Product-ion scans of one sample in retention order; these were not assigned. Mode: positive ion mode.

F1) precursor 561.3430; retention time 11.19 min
50-100% | 561.3443	545.4525	502.2948	448.1674	381.3113	343.0194
20-50% | 544.5491	544.3121	525.8654	525.3530	521.0153	513.8553	504.3163	430.2477	429.7790	240.1239	233.1360	230.0044	194.9742	181.0711	133.0258	114.0889

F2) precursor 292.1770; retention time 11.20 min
50-100% | 278.1846	263.1812	235.1525	222.1296	221.1311	220.1140	207.1139	89.0070	82.0805
20-50% | 287.7321	251.1001	220.1942	210.1811	201.0517	196.1057	179.0415	168.9093	163.9121	123.0822	99.0419	98.0602	93.0658

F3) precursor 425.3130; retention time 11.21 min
50-100% | 385.1859	385.1699
5-20% | 385.2388	384.2154	380.3430	369.2735	359.3320	346.1988	308.2563	261.1818	259.1396	239.1866	225.1631	223.1474	185.1320
0-5% | 385.1235	368.1292	303.2164	278.1456	254.1369	213.1143	107.0872

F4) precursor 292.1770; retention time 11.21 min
50-100% | 292.1780	235.1437
20-50% | 277.0963	264.0757	263.1675	262.1570	260.1364	251.1466	248.1445	234.0897	222.0396	221.1290	208.1253	208.1159	207.1104	205.0878	205.0528	181.0956	95.0509	93.0732	83.0848	57.0688

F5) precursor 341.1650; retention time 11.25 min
50-100% | 324.1984	324.1875	226.0852
20-50% | 324.2112	301.0883	301.0701	300.3111	295.1599	295.1464	281.1361	257.1650	254.1238	254.1077	253.0400	225.0784	105.0730
5-20% | 325.1837	263.1732	247.0169	239.0931	207.1165	185.0500

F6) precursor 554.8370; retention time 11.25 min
50-100% | 515.1452	496.3375	327.2095
20-50% | 538.2603	537.1876	536.3383	518.4631	515.2168	510.3614	455.3162	436.1938	431.8680	414.2592	387.1885	377.1763	323.2343	267.3045	257.0878	183.1392	163.1101	89.0674	89.0590

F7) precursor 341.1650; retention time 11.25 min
50-100% | 324.2002	301.0772	295.1612	254.1320	240.0941	239.0916	225.0726
20-50% | 325.1953	324.1875	313.2804	300.2926	295.1479	281.1357	240.1797	226.0821	225.0834	212.0664	198.0483	185.1293	162.0913	136.0872
5-20% | 231.1170

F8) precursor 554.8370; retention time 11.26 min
50-100% | 518.8666
20-50% | 538.3517	513.3182	449.3858	385.1912
5-20% | 544.3273	513.2797	512.3677	495.3713	459.3162	449.1111	413.8195	407.1518	381.9529	372.2076	369.1038	319.2693	308.1906	180.8963	162.0214	160.9866	104.0446

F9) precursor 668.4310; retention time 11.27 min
50-100% | 668.4333
20-50% | 650.7644	635.4323	624.3424	606.2805	587.9907	586.9657	569.3102	533.3482	526.2811	471.3184	465.2657	436.1859	427.2989	388.2130	386.1964	378.7174	373.1118	315.2785	304.1505	301.0661	140.0658

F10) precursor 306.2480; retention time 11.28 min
50-100% | 210.1922	170.1391	109.0341	105.0375
20-50% | 306.2459	209.0975	208.1749	208.1232	183.1034	181.1526	176.1604	170.0660	149.0480	136.1236	112.0755	100.0763	81.0734	81.0642
5-20% | 267.1946	250.2088	247.2061	97.1045

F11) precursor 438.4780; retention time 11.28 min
50-100% | 405.1232	392.1984	361.2598	361.0671	357.1473	328.2769	321.2316	309.2165	299.1244	279.0136	278.2155	245.0836	211.1552	208.8950	208.0996	199.0780	187.0500	155.0852	124.1186	98.9846	96.9205	89.0037

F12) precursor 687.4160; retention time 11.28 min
50-100% | 687.4156
5-20% | 666.3981	665.4031	651.6074	625.2300	600.3026	580.8280	560.4714	555.8846	506.3632	420.3600	410.1781	394.2269	315.1971	281.0477	280.1901	249.1650	233.1700	183.2022	173.1172	117.0874
0-5% | 133.0821

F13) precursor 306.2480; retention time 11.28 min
50-100% | 264.1841	250.2131	207.1272	137.1321	107.0921
20-50% | 292.1012	265.1436	264.2293	262.1591	245.1684	225.1315	222.1828	222.1341	220.1356	194.1494	191.0820	169.0176	166.1191	145.0673	112.0753	105.0373	98.0957

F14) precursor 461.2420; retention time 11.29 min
50-100% | 211.1126
5-20% | 420.3475	420.2296	403.3352	350.1546	335.1242	296.1761	296.1651	295.1733	295.1605	277.1555	252.1163	239.1605	229.2035	228.1239	228.1072	223.1171	207.2097	190.0967	187.1225	181.0833	167.0832

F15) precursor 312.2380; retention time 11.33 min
50-100% | 294.2230	211.1167
20-50% | 312.2396	295.2277	254.1492	250.1647	242.1962	241.1981	224.0963	199.1157	198.1375	156.0835
5-20% | 269.1276	238.1604	229.1035	207.1161	196.1088	187.1103	184.1149	172.1197	131.0875	121.1066

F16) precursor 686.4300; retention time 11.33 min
50-100% | 669.9318	640.4551	604.9641	561.8594	516.7681	510.3576	493.2618	463.7652	459.2982	416.0525	281.1949
20-50% | 651.8004	630.3881	612.3525	556.0566	529.4714	486.9401	338.3578	338.1579	201.0954	139.1136	93.0747

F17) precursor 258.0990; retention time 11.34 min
50-100% | 243.1039	213.1149	189.1630	135.1186	133.0810	119.0828	119.0623	109.1007	95.0886	95.0830
20-50% | 243.1955	217.0928	216.0819	172.0982	147.1208	147.0789	124.0849	120.0848	119.0912	105.0672	91.0567	77.0397

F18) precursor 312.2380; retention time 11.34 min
50-100% | 294.2173	269.2190	252.1884	199.1347
20-50% | 295.2264	294.1307	284.1400	243.1236	238.1707	238.1608	230.1455	215.0821	213.1391	211.1554	211.1205	207.1436	171.1033	157.0951	145.1088	135.0455	109.1032	107.0921

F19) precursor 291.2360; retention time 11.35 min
50-100% | 249.1570	235.1551	221.1261	121.1073	109.1035	109.0646	105.0747	91.0524
20-50% | 248.0790	207.2207	167.0366	161.0785	149.1404	143.0821	140.9092	137.0635	129.0148	109.0758	95.0919	93.0725	81.0676	67.0596

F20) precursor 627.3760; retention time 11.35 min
50-100% | 415.2481	177.1042	133.0974	133.0885	89.0638
20-50% | 613.1428	609.4348	599.3814	593.3944	509.3306	501.3066	493.4941	467.2381	415.2739	409.7793	362.2075	326.1696	317.7961	235.1349	234.1453	177.1135	87.0821

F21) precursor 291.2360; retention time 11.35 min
50-100% | 109.1070	95.0873
20-50% | 249.1505	247.1652	247.1405	236.1460	222.1332	221.1222	207.1016	109.1006	82.0758	67.0587
5-20% | 277.1008	239.1813	219.1075	196.1135	186.1386	181.1004	147.1214	137.1282	81.0749	79.0537

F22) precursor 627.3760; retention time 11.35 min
50-100% | 415.2755	415.2580	133.0921	133.0828
20-50% | 587.2747	570.0112	484.3356	435.2227	319.3195	318.2546	253.1666	185.9981	135.1135	97.0745
5-20% | 616.3146	531.3125	438.8845	418.8964	283.1836	207.1790	177.1065	89.0695

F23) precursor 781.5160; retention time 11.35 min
50-100% | 537.4979	428.2711	127.0801
20-50% | 763.6306	762.6244	754.3250	711.4749	706.2341	668.0595	625.3075	592.3543	568.8024	552.8970	532.3480	491.9160	480.2274	452.2398	383.1549	242.8500	241.2432	175.1580
5-20% | 235.1284

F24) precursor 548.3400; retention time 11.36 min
50-100% | 515.3391	508.3725
20-50% | 513.8751	502.3270	445.0231	433.9565	407.2376	369.2703	369.2372	360.6507	332.9957	326.2175	293.1213	287.1216	244.8724	221.2234	215.1437	168.0780	168.0697	141.0896	97.0703	59.0535

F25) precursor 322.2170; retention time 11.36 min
50-100% | 304.2061	304.0242	281.0624	277.1339	213.1309
20-50% | 281.0531	272.2350	257.1367	250.1566	241.0741	240.0418	211.1292	176.0305	163.1460	163.0606	154.0641	141.0718	135.1194	121.0703	91.0561	82.9432

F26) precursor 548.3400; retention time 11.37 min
50-100% | 521.3547	507.3557	491.3427	487.2731	463.2838	455.0981	424.1951	417.1925	399.3257	364.8664	307.6756	278.2466	261.0800	257.1977	243.1421	219.1663	137.1244
20-50% | 439.3256	317.1519	287.1658	266.9520	123.1250

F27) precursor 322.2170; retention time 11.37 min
50-100% | 305.2656	282.0491	281.0583	248.9861	236.0710	234.1125	82.9482	80.9486
20-50% | 322.2149	287.2559	283.0513	282.2705	266.1664	253.0624	224.1061	221.1555	203.1772	200.8585	167.9979	143.0634	133.0618	95.0920

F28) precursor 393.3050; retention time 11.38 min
50-100% | 311.2548
20-50% | 249.1655	209.1038
5-20% | 353.1662	293.0212	280.2214	269.1858	250.0912	247.1289	246.9748	195.1390	180.1014	169.1046	163.1479	157.1097	155.0043	147.0063	119.0940	109.1015	107.0695	81.0735	80.9511

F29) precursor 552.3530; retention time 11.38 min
50-100% | 552.3539	325.2189
20-50% | 511.3491	511.3153	430.7590	427.9580	384.1883	347.1562	244.8693	161.1337	124.1237	112.1204
5-20% | 536.3023	398.3055	391.2996	373.2121	313.1578	275.0776	225.2208	195.1411	150.0669	103.0163

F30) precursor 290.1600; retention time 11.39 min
50-100% | 290.1588	274.1598	261.1506	260.1545	246.1289	221.1203
20-50% | 285.1618	261.1644	248.1442	246.1360	234.1091	230.1194	221.1295	209.1178	207.0986	206.0972	193.0831	191.0936	156.0850	133.0920	131.0780	107.0893

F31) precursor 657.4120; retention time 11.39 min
50-100% | 650.5679	617.4297	389.1898	184.0741	151.1542
20-50% | 616.4434	616.2868	612.4151	596.0559	569.3588	507.3358	469.3149	454.9944	453.2079	447.2675	393.1921	361.2522	294.1653	288.2034	233.1696	175.0940	133.0873

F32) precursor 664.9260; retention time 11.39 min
50-100% | 664.9340
5-20% | 625.2995	619.8970	583.2234	568.9638	479.0237	194.0937	116.0896	107.9739
0-5% | 621.3969	571.2911	502.2876	435.7991	347.0956	344.1818	337.2304	325.2169	320.1462	319.2298	265.1007	86.0972	70.0648

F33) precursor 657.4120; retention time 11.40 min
50-100% | 589.4426	578.3883	573.4005	508.6509	490.2543	433.2670	362.2083	259.1656	197.1187	177.1157	133.0879
20-50% | 628.3874	597.4236	545.4192	521.2465	456.8332	446.7953	391.2149	262.1583	237.1510	212.1102	117.0915

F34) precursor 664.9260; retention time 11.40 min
50-100% | 664.9337
5-20% | 633.9091	624.2686	623.3859	621.3173	619.2636	618.3076	605.2715	603.3350	596.3856	567.1212	509.9363	494.9572	467.2722	415.0067	383.2550	323.2120	319.2743	283.1744	234.1610	227.0652	145.1320

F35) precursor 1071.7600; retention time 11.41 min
50-100% | 1071.7461
5-20% | 716.3391	661.3729
0-5% | 1068.2181	1049.9266	985.5456	902.8276	825.7782	735.2521	727.8818	620.6447	590.3448	545.3569

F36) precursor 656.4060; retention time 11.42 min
50-100% | 616.4421	573.3914	570.8649	369.2300	196.0424	176.0505	163.1152	157.0681
20-50% | 639.4371	616.9853	543.1852	538.3395	533.9406	519.2690	504.3222	489.2530	424.8489	370.1090	225.1880	197.1181	184.0791	133.0984

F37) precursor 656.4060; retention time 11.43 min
50-100% | 616.2625	583.3146	493.3369	490.2527	470.3647	386.2610	322.9728	211.1179	202.0035
20-50% | 645.3331	642.4456	527.2726	517.3996	359.1438	344.3006	333.1797	317.1460	310.8401	296.2957	247.1013	184.0731	129.0946

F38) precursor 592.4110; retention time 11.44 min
50-100% | 412.3717
5-20% | 592.4175	517.0737	430.3818	413.3719	411.3696	368.2208	235.0632	223.8983
0-5% | 584.7946	460.2587	450.2543	432.7852	430.3560	411.3940	283.1805	164.0906	108.0614

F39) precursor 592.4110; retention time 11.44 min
50-100% | 412.3673
20-50% | 411.3572
5-20% | 547.2424	531.7960	489.8951	449.2532	413.3648	412.3953	404.2228	381.1708	305.1945	223.0959	119.0872
0-5% | 570.3541	552.3071	533.3083	529.3983	430.3746	406.3559	195.1283	180.1008

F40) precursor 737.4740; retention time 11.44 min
50-100% | 737.4636
5-20% | 627.9014	568.2785	551.3028	518.9867	502.2478	486.2843	465.3242	427.2183	372.2824	363.1180	162.0289	133.0308
0-5% | 729.4505	702.4404	652.4141	611.2963	597.7138	439.2868	376.1130	358.7483	217.0640

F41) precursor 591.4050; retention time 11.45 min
50-100% | 411.3639
20-50% | 412.3649

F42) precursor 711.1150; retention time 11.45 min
50-100% | 711.1256
5-20% | 676.4495	671.2089	536.2992	526.8450	187.1108
0-5% | 693.5872	649.0209	641.2579	607.1479	567.3362	550.8207	438.8624	438.2654	425.2827	417.1938	345.0693	302.1660	239.8583	235.0542

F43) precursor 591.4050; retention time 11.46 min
50-100% | 411.3629
5-20% | 591.4081	429.3720	412.3860	412.3747	412.3590

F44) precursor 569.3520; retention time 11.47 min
50-100% | 303.2629	289.1026	213.1393	89.0648
20-50% | 507.3237	489.2682	456.5407	444.3590	430.2013	423.3517	419.2347	290.9748	283.8505	213.1057	211.1167	193.1539	177.1130	110.0976	109.1009	104.0802	87.0490	55.0565

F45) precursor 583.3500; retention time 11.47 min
50-100% | 583.3547
5-20% | 548.4057	548.3655	547.3759	543.3268	542.3287	526.3651	526.2646	499.3330	356.1962	353.1634	342.7793	337.0299	133.0887	131.0748	129.0706	124.1114	89.0613
0-5% | 367.2256	285.2666	177.1117	133.0799

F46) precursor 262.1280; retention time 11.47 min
50-100% | 247.1347
20-50% | 248.0609	247.1218	193.0922	104.9553
5-20% | 247.0383	246.1398	246.1259	244.2069	233.1259	226.8692	204.0943	194.0934	185.1216	184.0777	159.1140	131.0900	125.0516

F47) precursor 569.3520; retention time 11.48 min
50-100% | 529.8777	482.3435	427.1554	388.7407	289.1049	235.0090	88.9955
20-50% | 526.3577	485.6656	453.0598	434.8039	427.9414	343.2271	328.2865	243.1727	227.0802	217.0851	148.0369

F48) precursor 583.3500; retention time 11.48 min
50-100% | 518.3405	502.3404	397.2385	390.3014	282.8656	221.1397	177.1128	133.0887
20-50% | 566.3801	511.7773	467.9794	441.7255	384.2520	358.7797	307.0005	271.1765	259.1108	180.1484	176.0414	123.0857	93.0705	89.0610

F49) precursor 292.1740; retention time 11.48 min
50-100% | 222.1357	208.1152
20-50% | 276.0820	265.1960	264.1988	263.1338	250.9953	250.1219	222.1205	208.1222	192.0843	182.1038	174.0893	137.0886	91.0567
5-20% | 292.1732	277.0969	250.1643	248.1361	223.1285	210.1309	91.0505

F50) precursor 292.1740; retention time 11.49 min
50-100% | 277.1078	251.0493	236.1440	222.1286	155.1173	95.0875	91.0562
20-50% | 264.0938	262.1439	250.1599	250.1189	238.2078	236.0549	223.1295	210.1268	208.1175	182.1016	175.1539	164.9305	164.8710	115.9681	111.1179

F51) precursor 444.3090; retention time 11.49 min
50-100% | 404.1992	217.1464	217.1317
20-50% | 409.1690	405.2986	405.2018	404.2379	404.2086	403.2127	397.3098	397.1952	380.0706	305.1794	302.0446	299.1341	296.0689	259.2067	161.0235	123.1166	123.1094	111.0807	94.0818

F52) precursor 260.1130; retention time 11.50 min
50-100% | 245.1224
20-50% | 218.1166
5-20% | 258.1340	246.1322	246.1193	170.0966	77.0398
0-5% | 244.1135	178.8680	174.0727	173.9977

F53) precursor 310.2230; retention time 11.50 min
50-100% | 228.2346	224.1288	213.1674	213.1530	158.1548	105.0741	57.0736
20-50% | 295.1205	292.2104	270.2855	270.2757	267.1982	266.1815	255.2470	223.1509	184.1064	183.9901	147.1148	116.1057	95.0871	95.0518	81.0732

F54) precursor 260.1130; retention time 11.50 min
50-100% | 245.1226
5-20% | 258.1248	246.1345	246.1147	244.1089	230.1030
0-5% | 231.1066

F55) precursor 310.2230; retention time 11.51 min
50-100% | 238.1652	224.1395	211.1124	199.1381	185.1199	166.0616	77.0125
20-50% | 293.1506	268.1161	252.1462	229.2466	229.2272	228.2289	195.1454	187.1225	150.0717	147.0404	111.1208	97.1049	95.0871	95.0453	88.0769

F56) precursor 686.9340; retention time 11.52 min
50-100% | 686.9321	540.6799
20-50% | 668.4799	665.4396	591.1207	557.4711	221.1409
5-20% | 681.0184	665.3988	646.3593	631.3882	619.9113	593.3771	575.2036	504.3486	486.9756	460.2870	406.3408	351.2378	287.2608	255.0871	241.1376

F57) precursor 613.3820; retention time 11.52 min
50-100% | 613.3733
20-50% | 583.2593	482.3382
5-20% | 596.2900	578.4172	572.3864	568.3348	415.2529	386.3198	371.2054	355.2159	327.1444	316.2671	238.2114	211.1025	209.0288	165.1651	158.0942	126.1438	117.0663	81.0678	80.9499

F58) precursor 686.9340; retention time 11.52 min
50-100% | 604.9802	271.1801
20-50% | 674.4990	636.4351	553.7025	542.2906	515.9684	439.3042	361.1699	117.0945
5-20% | 647.2960	609.3144	588.8598	572.1943	565.0782	506.2334	327.1918	322.2048	301.0829	298.9264	254.1523	212.8743

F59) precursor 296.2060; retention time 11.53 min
50-100% | 281.1256	256.2811	237.9982	227.1049	225.1540	213.0706	209.1356	198.1023	170.0994	167.0252	159.0795	107.0851	91.0544	81.0691
20-50% | 296.2072	281.2131	266.1009	226.1566	211.1324	183.1121	171.1056	71.0519

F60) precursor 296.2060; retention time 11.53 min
50-100% | 296.2083	269.1982	252.1802	211.0106
20-50% | 279.2454	255.2304	253.1540	241.1313	236.1238	226.0737	212.1094	211.1616	211.1232	211.1116	196.9761	167.0433	159.1218	158.1036	151.1535	149.0540	136.0889
5-20% | 116.1051

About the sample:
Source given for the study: cover crops
Preparation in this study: Root exudates analyzed by UPLC coupled to Xevo G2-XS Q-TOF mass spectrometer in fast DDA mode.
Material: root exudate
Project: CoverCrop RootExudates LCMS/MS DDA
